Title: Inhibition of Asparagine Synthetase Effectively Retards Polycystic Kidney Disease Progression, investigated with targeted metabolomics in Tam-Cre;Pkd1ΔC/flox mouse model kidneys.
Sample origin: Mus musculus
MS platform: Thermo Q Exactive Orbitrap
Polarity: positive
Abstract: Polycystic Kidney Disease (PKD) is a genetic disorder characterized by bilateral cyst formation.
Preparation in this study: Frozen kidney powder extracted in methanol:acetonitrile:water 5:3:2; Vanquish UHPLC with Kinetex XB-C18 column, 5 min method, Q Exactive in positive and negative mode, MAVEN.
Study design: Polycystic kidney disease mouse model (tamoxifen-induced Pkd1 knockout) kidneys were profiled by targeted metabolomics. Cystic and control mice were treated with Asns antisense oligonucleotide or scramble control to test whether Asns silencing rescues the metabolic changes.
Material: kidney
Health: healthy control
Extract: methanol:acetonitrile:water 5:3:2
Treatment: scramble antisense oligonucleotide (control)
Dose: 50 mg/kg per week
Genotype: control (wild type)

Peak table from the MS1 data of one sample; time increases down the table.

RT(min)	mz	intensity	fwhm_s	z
1.78	360.202	1.1e5	1	-
1.78	227.983	9.2e4	14	-
1.78	178.053	7.7e4	1	-
1.78	401.203	7.7e4	1	-
1.78	349.183	5.7e5	1	-
1.78	199.988	5.0e5	42	-
1.78	348.070	5.0e5	3	1
1.78	420.545	4.7e5	2	2
1.78	102.034	2.9e5	12	-
1.78	265.155	2.2e5	1	-
1.78	180.102	2.1e5	2	-
1.78	786.165	1.9e5	2	1
1.78	99.081	1.9e5	3	-
1.78	420.041	1.8e5	4	-
1.78	244.154	1.4e5	1	-
1.78	223.106	7.6e4	2	-
1.78	372.259	7.0e4	1	-
1.78	365.157	6.9e4	1	-
1.79	327.201	7.8e5	1	1
1.79	262.111	6.3e5	1	-
1.79	358.207	4.8e5	1	-
1.79	149.956	4.5e5	11	-
1.79	135.102	2.0e5	2	-
1.79	284.111	1.9e5	1	-
1.79	186.058	1.7e5	3	-
1.79	157.084	1.7e5	2	-
1.79	220.100	1.7e5	2	-
1.79	363.163	1.7e5	1	-
1.79	263.139	1.5e5	2	-
1.79	204.087	1.3e5	1	-
1.79	144.084	1.8e6	1	-
1.79	246.170	1.4e6	1	1
1.79	245.186	1.0e6	1	1
1.79	334.140	8.2e5	1	-
1.79	371.228	7.3e5	1	-
1.79	393.209	4.6e5	1	-
1.79	360.213	4.2e5	1	-
1.79	377.146	3.3e5	1	-
1.79	630.860	1.8e5	1	-
1.79	301.119	1.5e5	1	-
